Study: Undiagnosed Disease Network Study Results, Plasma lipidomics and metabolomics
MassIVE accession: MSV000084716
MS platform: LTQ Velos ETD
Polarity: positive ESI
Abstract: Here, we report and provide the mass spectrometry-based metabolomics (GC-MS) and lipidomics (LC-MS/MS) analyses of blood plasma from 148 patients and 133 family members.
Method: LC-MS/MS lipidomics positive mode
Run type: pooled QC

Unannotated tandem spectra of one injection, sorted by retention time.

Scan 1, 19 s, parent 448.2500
(97.1072,16) (99.0323,17) (109.0315,12) (111.0742,10) (113.0759,13) (115.0776,15) (123.0375,15) (125.0446,8) (141.0581,12) (157.0886,14) (169.0809,25) (181.1545,7) (204.1628,10) (243.1884,7) (301.1226,6) (318.2141,32) (371.2314,10) (381.2233,7) (385.0939,13) (413.2241,25) (430.1600,27) (431.2236,100)

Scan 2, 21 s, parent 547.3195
(123.0391,13) (325.2737,10) (357.3075,11) (361.1107,10) (405.3090,10) (417.3272,57) (427.2912,32) (429.2637,9) (433.3247,13) (449.2054,12) (470.4122,11) (487.4108,23) (489.3926,34) (494.2990,11) (501.3942,10) (502.6614,10) (503.4026,14) (511.3300,14) (512.4221,41) (528.8012,61) (529.4662,100) (530.3594,70)

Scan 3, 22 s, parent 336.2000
(97.0295,10) (98.9778,12) (115.1239,7) (123.1144,10) (131.1677,9) (164.1457,9) (169.1268,4) (189.2360,5) (195.0804,5) (222.1005,11) (248.2398,9) (261.1667,4) (273.2017,4) (274.2536,4) (276.2512,5) (278.2944,7) (290.1816,6) (291.1928,4) (300.3179,5) (301.1914,12) (318.2355,100) (319.2261,26)

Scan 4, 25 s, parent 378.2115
(95.0182,14) (97.0611,65) (99.0253,66) (101.1321,32) (111.1050,31) (113.1232,33) (115.1572,34) (123.1530,27) (141.1207,27) (142.1561,15) (157.1131,51) (158.9610,11) (231.1158,16) (248.1392,41) (290.1591,11) (318.2878,19) (320.3616,12) (327.2844,16) (333.2348,16) (343.2863,36) (360.0397,100) (361.1524,92)

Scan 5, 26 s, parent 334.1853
(97.1355,40) (101.1088,30) (109.1049,9) (113.1371,23) (115.0734,23) (123.0539,10) (124.9997,8) (131.0674,7) (141.1762,15) (149.0946,18) (155.1871,7) (157.1505,12) (167.1342,15) (169.0707,25) (171.1483,26) (187.0412,9) (215.1924,12) (241.1089,7) (271.1766,9) (299.2664,16) (316.2633,54) (317.1373,100)

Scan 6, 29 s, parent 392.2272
(97.0746,22) (99.0515,26) (101.1309,10) (111.0389,11) (113.0447,32) (115.0967,14) (123.1514,10) (125.0802,8) (149.0752,8) (157.0572,28) (169.1300,11) (171.1895,12) (185.0845,8) (262.1507,14) (315.1929,9) (329.2414,12) (332.2559,11) (356.4041,8) (357.2053,35) (373.4071,18) (374.2967,54) (375.1857,100)

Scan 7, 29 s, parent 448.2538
(97.1063,14) (99.0338,12) (101.1166,7) (109.0570,11) (111.1036,9) (113.0309,11) (115.0578,15) (123.0487,19) (125.1173,7) (127.0304,7) (141.0520,9) (157.1150,13) (169.1284,28) (204.1836,12) (229.1385,8) (318.2202,30) (371.3110,13) (381.4008,7) (385.2465,11) (413.2391,26) (430.4942,23) (431.2386,100)

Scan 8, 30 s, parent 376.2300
(97.0848,12) (99.0408,38) (109.0686,6) (111.1030,5) (113.1404,10) (115.1387,7) (123.0381,10) (125.1460,4) (127.1004,6) (141.1642,7) (143.1023,4) (156.9986,52) (165.1545,4) (169.1296,8) (246.1799,4) (299.1378,8) (301.1619,4) (313.2651,7) (331.2162,6) (341.0830,45) (358.3898,24) (359.1873,100)

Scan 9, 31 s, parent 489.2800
(255.2420,8) (267.2261,8) (341.1530,9) (359.1689,24) (369.1841,11) (391.1293,14) (401.2751,11) (412.3876,9) (414.7531,7) (425.2848,8) (426.3312,9) (429.1315,22) (431.3085,13) (443.4128,10) (444.3707,7) (445.2586,9) (454.3575,27) (470.3962,8) (471.3366,100) (472.3354,57) (480.0842,10) (480.8985,61)

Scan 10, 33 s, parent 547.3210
(239.2004,12) (245.1597,13) (255.1294,13) (300.9292,15) (303.2400,13) (361.2037,13) (417.1271,77) (427.2535,14) (431.2319,13) (449.1032,21) (459.2707,22) (470.3139,13) (471.2746,13) (485.3477,14) (487.3080,36) (489.2524,20) (503.3335,22) (511.4460,17) (512.2485,51) (528.5682,46) (529.4308,100) (530.2767,74)

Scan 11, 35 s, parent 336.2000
(99.0043,6) (101.1315,9) (111.1007,6) (113.0707,10) (115.1340,9) (123.1114,10) (131.0716,10) (164.1657,6) (169.0858,6) (189.1316,7) (204.2592,7) (222.0938,6) (276.2092,7) (278.1151,11) (285.1262,6) (290.2345,9) (294.2155,6) (300.2758,12) (301.1661,7) (318.2223,100) (319.1005,41) (336.1982,39)

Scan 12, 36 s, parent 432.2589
(99.1168,9) (113.1005,6) (123.0850,7) (235.2021,5) (247.2647,6) (303.3387,9) (321.0183,9) (323.0801,7) (329.2720,8) (335.0752,7) (345.2791,8) (369.3718,6) (370.3925,6) (373.1431,14) (375.2404,7) (382.2797,5) (387.3601,14) (389.2715,8) (397.4127,15) (398.3003,9) (415.3823,70) (416.2714,100)

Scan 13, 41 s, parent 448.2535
(97.1359,15) (99.0570,19) (101.0871,10) (109.1347,13) (111.0835,11) (113.1019,17) (115.0682,21) (123.1480,23) (141.1141,16) (157.0010,17) (165.1745,11) (169.0841,36) (187.0936,12) (204.1894,14) (318.2171,36) (371.2180,23) (373.2608,9) (385.2461,12) (397.2066,10) (413.0939,45) (430.3869,29) (431.2259,100)

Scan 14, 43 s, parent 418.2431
(99.0840,8) (123.1167,10) (275.1967,15) (288.6961,8) (293.3114,10) (317.1767,7) (321.0089,14) (331.2980,12) (342.2100,10) (345.3772,8) (355.2795,12) (356.3424,13) (359.2978,22) (361.3503,11) (373.3405,15) (374.3142,8) (375.2907,11) (377.3413,7) (383.1945,11) (384.2906,9) (401.2139,100) (402.2542,61)

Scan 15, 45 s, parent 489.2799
(255.1905,7) (341.1581,7) (357.3221,11) (359.3048,14) (369.2963,16) (389.2566,7) (391.2827,8) (401.2318,13) (412.2901,8) (415.2378,11) (426.3905,8) (429.2410,19) (431.2414,12) (443.3593,9) (444.3069,9) (445.3867,9) (453.2861,9) (454.2190,24) (471.2800,100) (472.2144,88) (477.9067,10) (480.8661,73)

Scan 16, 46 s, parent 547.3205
(285.2287,10) (303.0953,10) (327.2427,12) (343.2099,12) (357.2813,10) (359.1906,15) (415.2040,13) (417.1970,61) (427.2586,17) (433.2386,12) (449.2750,15) (459.2455,30) (471.2365,12) (473.2836,12) (487.2607,32) (489.2686,23) (503.2477,13) (512.3328,41) (528.7928,62) (529.4612,100) (530.3131,69) (538.3571,14)

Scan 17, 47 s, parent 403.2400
(123.0727,9) (168.8910,11) (213.2225,8) (255.1064,9) (271.2109,12) (283.2428,25) (303.2358,9) (305.1224,9) (315.2064,9) (325.1778,8) (327.2470,6) (329.2502,20) (341.3650,8) (343.1904,24) (345.3138,11) (357.1877,18) (361.3027,11) (367.1825,15) (368.3021,10) (384.3574,11) (385.2372,100) (386.2582,71)

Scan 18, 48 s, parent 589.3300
(269.1228,20) (271.2175,18) (345.2702,17) (359.2672,19) (385.2549,26) (401.3822,31) (403.1817,25) (457.3570,20) (459.3694,87) (469.3078,27) (491.2282,40) (501.4066,36) (512.4910,19) (515.2729,16) (529.2656,48) (531.4169,36) (543.5413,18) (545.2807,27) (554.4778,53) (570.6537,23) (571.4358,100) (572.4473,84)

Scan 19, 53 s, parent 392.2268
(95.0704,8) (97.0770,20) (99.0765,23) (101.1136,11) (111.0464,11) (113.0216,22) (115.1261,16) (123.0886,16) (125.1172,10) (141.0743,9) (149.0826,10) (157.1333,23) (169.1674,8) (262.2409,10) (329.2325,12) (332.0006,11) (341.1629,10) (347.3607,7) (357.2439,43) (373.3145,15) (374.3212,59) (375.2272,100)

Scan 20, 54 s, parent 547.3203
(245.1360,9) (347.2829,10) (373.2542,10) (375.2922,11) (417.2585,40) (427.1799,18) (433.2610,14) (449.0877,28) (453.1811,10) (459.2917,19) (470.3459,11) (471.3575,13) (473.3005,11) (487.4110,28) (489.4190,20) (501.4016,18) (503.4276,17) (511.3434,17) (512.3890,31) (528.6606,43) (529.4266,100) (530.3424,60)

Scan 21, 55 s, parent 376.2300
(97.0907,13) (99.0153,36) (101.0923,5) (109.0637,4) (111.0295,5) (113.0538,10) (115.0404,7) (123.1252,6) (125.1210,5) (127.1548,4) (141.1471,5) (157.0460,44) (169.1311,9) (213.1670,4) (215.1661,5) (246.2188,4) (299.0655,8) (313.0965,6) (331.3005,6) (341.1910,39) (358.3563,18) (359.2122,100)

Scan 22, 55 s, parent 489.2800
(123.1303,10) (255.2269,8) (283.1595,7) (335.1615,7) (359.1769,20) (369.2611,12) (391.1990,13) (401.2877,16) (426.3814,8) (427.3877,8) (429.2721,16) (431.2189,15) (443.2157,14) (444.3591,8) (445.1732,14) (453.2839,13) (454.2495,32) (457.3983,7) (471.2576,100) (472.2278,99) (480.7675,66) (489.2842,80)

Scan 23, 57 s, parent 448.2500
(97.0701,18) (99.1200,16) (109.0013,10) (111.0492,10) (113.0445,14) (115.0948,18) (123.0794,14) (125.1074,8) (141.1007,15) (157.0638,16) (169.0673,22) (187.0517,9) (204.0597,11) (301.1382,8) (318.1541,34) (371.3111,11) (385.3172,8) (397.2202,11) (413.1996,37) (429.4521,9) (430.3526,31) (431.2560,100)

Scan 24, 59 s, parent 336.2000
(97.1362,10) (113.1456,8) (123.1461,12) (131.1315,5) (157.0443,8) (189.1233,7) (204.1785,7) (206.2407,5) (218.1779,7) (222.2477,11) (248.2090,10) (269.3119,9) (273.2388,6) (276.2999,12) (278.2504,10) (285.2292,7) (290.3187,18) (294.2444,10) (300.2453,9) (301.2151,16) (318.2831,100) (319.2594,52)

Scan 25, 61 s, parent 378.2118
(97.0753,55) (99.0871,57) (109.1068,14) (115.0110,52) (123.1275,26) (137.1112,13) (139.1470,11) (141.1311,42) (142.1637,16) (157.0533,37) (159.1314,14) (215.1104,11) (231.2254,11) (248.2006,34) (257.1642,13) (258.3135,10) (311.2809,10) (318.2327,12) (343.3238,19) (359.3999,14) (360.2489,72) (361.2057,100)

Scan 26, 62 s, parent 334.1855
(97.1213,47) (99.1208,21) (111.1243,10) (113.0573,21) (115.1165,20) (123.1415,11) (131.1251,12) (149.1255,21) (157.1370,29) (167.0427,27) (169.2097,26) (171.1137,29) (187.1175,8) (215.2119,13) (220.1441,9) (257.2004,11) (274.1718,10) (288.3380,9) (289.2760,9) (298.9962,23) (316.2380,66) (317.2780,100)

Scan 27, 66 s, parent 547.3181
(181.1866,13) (303.1751,10) (343.3107,10) (357.1085,15) (359.2281,14) (415.3138,9) (416.3007,9) (417.2755,42) (445.2625,9) (449.1278,32) (459.3890,12) (470.2401,11) (471.3151,11) (473.3813,15) (487.3007,21) (488.5306,9) (489.3101,13) (503.2807,15) (512.3316,30) (528.6478,47) (529.4169,100) (530.2460,73)

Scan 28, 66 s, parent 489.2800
(123.1259,11) (257.2123,8) (285.2298,8) (344.9727,9) (357.2920,10) (359.2781,24) (369.3676,15) (375.3215,10) (391.2283,12) (401.3226,24) (412.3147,13) (415.2080,10) (429.1904,20) (431.3439,10) (443.4285,16) (453.3000,16) (454.2802,26) (470.4487,17) (471.3836,100) (472.3240,79) (480.8254,72) (481.4344,9)

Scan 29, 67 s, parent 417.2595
(99.0591,11) (109.0717,4) (113.0475,7) (115.1274,4) (123.1592,8) (125.0091,3) (127.1134,4) (139.0849,4) (157.0455,9) (169.1160,6) (171.1299,3) (288.1563,4) (327.2784,4) (341.2433,15) (355.3059,9) (358.2495,6) (373.1878,12) (382.1088,4) (383.2054,28) (399.2648,4) (400.3098,19) (401.1768,100)

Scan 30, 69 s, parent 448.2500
(97.0456,15) (99.0654,17) (101.1284,10) (109.0372,17) (111.0382,15) (113.0041,17) (115.0633,21) (123.0858,16) (141.0372,11) (157.0277,17) (169.0926,34) (204.2229,11) (301.1460,8) (318.1922,44) (371.1871,15) (385.2681,11) (397.2301,8) (403.2566,9) (413.2392,40) (429.4716,10) (431.2712,100) (448.2518,15)

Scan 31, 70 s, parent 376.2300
(97.0842,11) (99.0402,36) (101.0544,5) (111.0939,7) (113.0511,12) (115.1321,7) (123.0491,7) (127.1482,4) (141.1089,5) (157.0461,52) (169.1150,9) (171.1471,6) (246.2071,6) (271.2119,4) (299.0744,8) (313.1649,8) (325.2812,5) (331.2331,5) (341.1730,37) (357.3357,4) (358.2795,15) (359.1879,100)

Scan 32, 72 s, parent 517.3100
(123.0604,10) (195.1351,10) (255.1582,14) (313.2637,11) (327.2241,20) (371.3153,10) (373.3008,11) (385.2258,14) (387.1945,30) (397.1342,25) (419.1759,22) (429.2664,19) (441.3630,17) (443.3132,21) (453.2053,11) (454.3312,11) (457.2829,12) (459.2595,21) (481.3377,13) (482.3953,28) (499.2843,100) (500.2657,54)

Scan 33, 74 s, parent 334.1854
(97.0217,32) (99.0760,18) (101.0391,33) (109.1141,18) (111.1409,9) (113.0647,18) (115.1295,20) (131.0538,12) (149.1459,15) (153.1501,8) (155.1330,9) (157.2018,18) (167.1439,12) (169.1625,20) (171.1609,28) (187.0662,9) (215.2243,11) (257.2214,9) (274.2688,10) (299.1184,19) (316.2488,38) (317.1265,100)

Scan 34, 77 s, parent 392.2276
(97.0202,18) (99.0182,22) (109.1275,9) (111.1078,15) (113.1313,27) (115.0931,12) (123.1256,11) (127.0162,8) (139.0712,9) (149.0056,13) (157.0462,30) (171.2081,10) (262.1960,11) (280.1039,8) (329.2003,10) (332.3936,11) (341.0561,10) (356.2824,10) (357.2245,38) (373.3476,11) (374.2501,48) (375.2100,100)

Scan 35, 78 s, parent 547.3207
(123.1104,10) (270.2009,11) (359.3141,13) (417.2630,42) (427.2413,15) (447.3959,10) (449.1864,17) (459.3335,17) (470.3118,13) (471.3781,18) (473.3188,12) (486.8340,10) (487.4577,13) (489.3513,30) (501.5338,12) (503.4260,24) (511.4887,9) (512.2897,40) (528.6404,32) (529.4175,100) (530.2905,65) (538.6257,11)

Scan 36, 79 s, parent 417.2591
(97.0674,6) (99.0184,16) (101.1256,5) (111.0901,5) (113.0571,7) (123.1305,5) (141.0794,4) (155.1109,3) (157.0939,11) (169.0772,5) (271.2121,4) (288.2176,5) (330.2139,5) (341.1842,15) (355.2473,9) (358.2360,7) (373.2570,10) (383.2045,22) (399.3745,5) (400.3561,25) (401.1944,100) (417.2556,23)

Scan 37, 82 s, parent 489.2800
(169.1257,7) (179.2028,8) (329.1476,9) (343.1617,7) (357.1492,9) (359.2814,14) (369.2928,15) (385.3125,8) (389.3393,7) (401.3231,13) (412.2695,12) (425.1164,7) (427.2350,7) (429.2325,24) (431.3222,19) (444.4946,7) (445.3706,10) (453.2751,18) (454.2037,14) (471.2064,100) (472.2943,89) (480.8811,85)

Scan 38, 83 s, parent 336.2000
(95.1154,5) (97.1291,14) (101.1356,8) (109.0714,5) (113.0777,7) (115.0930,7) (131.1348,7) (137.1470,8) (164.1979,5) (171.0092,5) (189.1601,6) (206.1251,6) (222.1597,9) (248.2814,7) (276.3054,5) (278.2226,7) (290.2972,12) (300.2747,11) (301.1918,12) (308.3449,5) (318.2377,100) (319.1455,40)

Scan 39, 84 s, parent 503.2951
(123.1391,12) (255.1375,11) (264.2889,21) (283.2660,9) (286.1816,10) (309.2485,12) (327.3912,9) (371.3043,25) (373.2069,24) (383.1751,11) (405.1537,32) (415.2737,17) (426.2993,10) (439.2583,10) (443.2336,23) (445.1904,22) (457.3595,18) (458.4489,12) (468.2967,28) (484.5406,17) (485.2987,100) (486.2751,91)

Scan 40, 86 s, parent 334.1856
(97.1209,35) (101.0547,28) (111.1395,16) (113.0951,29) (123.1420,14) (127.1434,7) (141.1515,8) (149.1333,18) (157.0940,23) (167.1336,12) (169.1306,22) (171.1343,21) (187.1921,6) (257.2342,6) (271.0689,10) (274.1834,13) (276.1467,8) (298.2176,6) (299.2427,28) (315.2539,8) (316.2663,52) (317.2224,100)

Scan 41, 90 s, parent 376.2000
(97.0744,11) (99.0429,39) (111.1492,7) (113.0759,10) (115.0728,9) (123.0394,5) (125.0634,6) (141.1368,6) (153.1159,7) (157.0786,46) (169.0847,11) (170.9885,5) (183.1848,5) (246.1031,7) (299.1929,6) (313.2993,6) (325.2935,5) (331.2493,6) (341.1310,44) (357.3368,7) (358.3416,21) (359.2131,100)

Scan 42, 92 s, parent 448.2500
(97.0412,12) (99.0337,14) (109.1132,10) (111.1079,7) (113.0202,15) (115.0358,13) (123.0462,16) (127.1202,8) (141.1369,13) (157.0601,12) (169.1100,27) (187.1275,7) (229.1644,7) (318.1987,34) (371.2033,15) (381.1449,9) (385.2178,8) (397.2932,8) (403.2623,8) (413.2276,38) (430.3378,32) (431.2100,100)

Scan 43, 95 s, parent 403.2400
(197.2027,12) (211.1847,9) (221.1052,8) (255.0037,13) (271.1484,13) (283.2098,24) (284.7157,8) (305.0453,13) (313.2079,8) (315.3124,9) (329.2525,18) (343.2868,17) (345.2792,14) (347.1535,8) (357.1614,17) (358.2574,8) (361.3140,13) (367.2526,16) (368.1728,11) (384.3770,12) (385.2657,100) (386.3128,71)

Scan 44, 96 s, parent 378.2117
(84.9990,14) (95.1083,11) (97.1169,42) (99.0291,76) (101.0673,23) (109.1122,12) (111.1268,28) (113.1207,41) (115.0663,39) (123.0476,48) (125.1105,14) (137.0626,10) (141.1701,29) (157.0747,40) (159.1349,9) (248.2798,47) (256.9008,13) (315.2323,11) (318.2466,27) (343.3922,36) (360.0970,100) (361.1650,91)

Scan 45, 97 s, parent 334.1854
(99.0989,29) (101.0981,31) (109.0895,9) (111.0848,21) (113.0410,30) (131.0247,12) (139.1311,7) (141.1789,11) (149.0765,14) (157.0094,23) (167.2164,16) (169.2135,26) (171.1936,19) (183.1040,7) (187.2420,8) (213.0636,7) (215.1327,9) (246.2631,8) (274.2435,9) (299.0935,19) (316.1659,59) (317.2210,100)

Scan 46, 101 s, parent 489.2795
(123.1056,10) (137.0591,8) (197.1483,11) (283.0581,17) (359.2280,17) (401.3141,13) (412.3228,8) (417.3524,11) (425.3171,9) (426.3454,10) (429.3287,19) (431.3368,17) (443.2847,16) (444.5247,10) (445.3548,9) (453.4441,12) (454.3354,19) (470.5167,21) (471.3217,100) (472.2943,67) (477.8230,16) (480.8114,71)

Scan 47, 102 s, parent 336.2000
(97.1002,9) (99.1162,8) (101.1235,13) (109.1311,4) (113.0923,6) (115.0314,10) (123.1366,14) (131.0658,6) (159.1526,6) (185.2081,4) (189.1612,7) (222.1193,12) (243.2322,6) (276.1966,17) (278.2033,8) (285.3106,4) (290.1683,5) (292.2122,4) (300.3311,12) (301.1987,9) (318.2667,100) (319.2139,42)

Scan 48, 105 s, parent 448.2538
(97.0917,12) (99.0320,15) (101.1409,7) (109.1096,12) (111.1226,9) (113.0898,12) (115.0525,22) (123.1253,14) (141.1079,12) (157.0900,12) (169.1749,26) (204.2358,9) (318.1345,39) (371.2837,15) (381.3136,8) (385.2040,10) (397.2727,8) (412.1342,7) (413.2095,37) (430.3010,31) (431.2240,100) (432.0863,7)

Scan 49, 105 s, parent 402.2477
(109.1213,8) (123.1493,8) (199.1151,8) (255.1981,17) (271.1574,10) (273.1237,8) (283.3218,30) (284.3282,12) (305.1770,16) (315.1969,8) (329.2947,29) (339.2844,8) (343.1499,24) (357.2901,17) (358.2041,19) (361.2146,11) (367.1910,17) (368.2381,15) (375.3790,10) (384.4749,25) (385.2790,100) (386.2798,96)

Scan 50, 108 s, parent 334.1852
(97.0965,36) (99.1307,15) (101.0935,44) (109.0598,17) (113.1217,24) (123.1335,18) (137.1470,8) (139.0646,10) (141.1346,13) (149.1314,34) (157.1885,22) (167.1542,11) (169.0949,27) (171.2052,45) (204.1373,10) (215.0599,6) (257.1157,9) (271.2310,8) (289.0210,8) (299.2166,23) (316.2964,69) (317.1939,100)

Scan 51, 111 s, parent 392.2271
(97.0657,19) (99.0547,30) (101.0423,8) (111.1440,11) (113.0793,27) (115.0823,18) (123.1035,16) (127.1551,7) (139.1545,7) (149.0500,10) (157.0644,23) (243.1870,8) (262.2497,7) (280.1605,13) (304.1169,7) (329.2917,20) (341.2140,9) (346.3081,11) (357.2033,37) (373.3129,17) (374.2918,71) (375.2098,100)

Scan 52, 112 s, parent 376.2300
(95.1336,5) (97.0782,16) (99.0252,39) (101.1117,5) (111.1017,6) (113.1242,14) (115.1576,7) (123.1533,10) (125.0735,5) (141.0529,7) (157.0237,56) (169.1490,10) (171.0176,6) (246.1635,7) (299.2022,10) (301.2462,5) (313.2487,8) (316.1723,5) (331.1996,6) (341.2542,48) (359.1902,100) (376.2282,7)

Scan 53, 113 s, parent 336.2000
(97.1206,16) (99.0867,10) (101.0662,5) (111.0697,5) (113.0724,9) (115.0666,14) (123.1227,10) (131.0808,7) (153.1924,4) (157.1189,10) (169.0560,6) (192.1560,4) (222.2405,8) (269.2943,5) (276.1394,11) (278.2466,7) (291.1868,6) (292.3420,5) (300.3043,15) (301.2400,7) (318.2036,100) (319.1802,42)

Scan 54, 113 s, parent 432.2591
(109.1277,5) (227.1829,6) (275.2940,6) (287.0357,5) (292.9065,5) (303.2166,6) (313.1811,7) (319.1903,8) (321.0154,11) (323.1317,8) (335.1249,12) (345.2872,6) (370.1872,8) (373.3193,21) (375.2170,13) (387.2830,13) (389.2565,11) (397.3815,12) (398.3532,18) (405.4429,4) (415.3287,80) (416.3260,100)

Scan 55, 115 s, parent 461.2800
(255.2718,20) (269.3182,8) (329.2763,10) (331.3210,9) (341.2256,15) (361.3057,7) (363.1487,10) (373.2921,10) (384.3215,7) (397.2092,8) (399.2564,7) (401.2482,20) (403.3611,16) (405.2785,12) (410.2946,10) (415.2502,11) (417.3062,14) (425.4652,16) (426.3641,12) (442.3524,15) (443.3413,100) (444.3594,65)

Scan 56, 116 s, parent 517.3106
(123.0800,10) (195.1433,12) (253.1930,11) (255.1629,17) (257.1290,10) (311.1487,18) (313.2583,10) (315.3074,11) (387.3117,40) (397.2951,23) (419.1173,18) (429.2644,12) (441.3182,15) (443.2820,11) (457.2894,22) (459.2751,23) (471.3550,10) (473.3701,10) (481.2637,11) (482.3365,23) (499.2395,100) (500.3440,72)

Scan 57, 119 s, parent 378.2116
(97.1273,40) (99.0303,69) (101.1232,22) (111.1183,25) (113.0779,41) (115.1433,51) (123.1246,55) (125.0551,9) (137.1454,11) (141.0815,38) (142.0085,14) (155.0764,10) (157.0497,57) (159.1542,11) (181.1796,8) (248.1551,48) (315.1340,32) (318.2836,11) (343.2238,29) (359.1985,14) (360.2996,81) (361.2224,100)

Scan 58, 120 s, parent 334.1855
(97.1277,30) (99.1381,16) (101.0706,25) (111.1496,14) (113.1494,24) (115.1427,22) (123.1543,13) (127.1435,7) (131.0438,9) (139.1519,10) (141.1702,10) (149.1778,17) (157.1344,14) (167.1007,12) (169.1204,30) (171.0531,22) (207.1938,7) (257.1635,10) (274.3016,9) (299.2037,15) (316.3073,53) (317.2575,100)

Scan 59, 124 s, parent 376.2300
(95.1256,4) (97.0454,13) (99.0055,41) (101.0560,7) (111.0566,8) (113.0852,12) (115.1206,8) (123.0859,6) (125.1645,4) (141.1320,8) (155.1242,5) (157.0413,54) (169.1220,9) (171.2000,6) (299.2227,7) (313.2111,10) (316.2387,5) (331.0730,9) (341.1417,37) (357.4103,5) (358.3391,16) (359.1436,100)

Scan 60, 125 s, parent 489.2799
(137.1211,7) (181.1531,6) (283.3185,7) (313.1950,6) (329.2399,7) (359.2768,14) (385.2078,6) (391.3017,9) (401.4012,14) (412.3615,9) (415.2274,9) (425.3611,6) (427.3737,6) (429.3212,18) (431.2468,18) (443.3251,11) (445.4344,9) (453.3260,10) (454.3610,15) (471.2530,100) (472.3132,52) (480.8697,64)

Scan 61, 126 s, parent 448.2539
(97.0625,14) (99.0744,19) (109.0376,16) (111.1341,9) (113.0856,16) (115.0597,18) (123.0988,13) (137.1245,10) (141.1173,15) (155.1713,9) (157.1200,16) (169.1048,28) (187.0806,13) (204.2257,12) (318.3099,43) (371.2987,16) (385.2308,11) (388.3402,8) (403.3761,11) (413.2698,38) (429.4753,9) (431.3143,100)

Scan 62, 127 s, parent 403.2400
(123.0631,6) (255.1986,17) (271.1478,14) (273.2206,7) (283.2555,33) (297.2039,5) (305.1714,8) (315.2444,6) (326.2618,11) (327.2977,5) (329.2727,15) (343.2130,19) (345.2602,10) (357.3150,13) (358.2844,13) (359.3478,10) (361.2889,7) (367.3932,14) (368.3293,10) (384.4432,22) (385.3101,100) (386.2592,91)

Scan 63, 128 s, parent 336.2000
(99.1115,9) (101.1344,5) (113.0735,12) (115.0845,17) (131.1189,6) (137.1144,5) (155.1449,4) (164.2097,10) (169.1479,5) (189.1920,4) (218.2225,6) (222.2544,10) (248.3148,10) (276.2331,12) (278.2858,6) (285.2734,5) (290.2660,7) (300.3309,16) (301.3009,7) (308.1233,7) (318.2599,100) (319.2526,32)
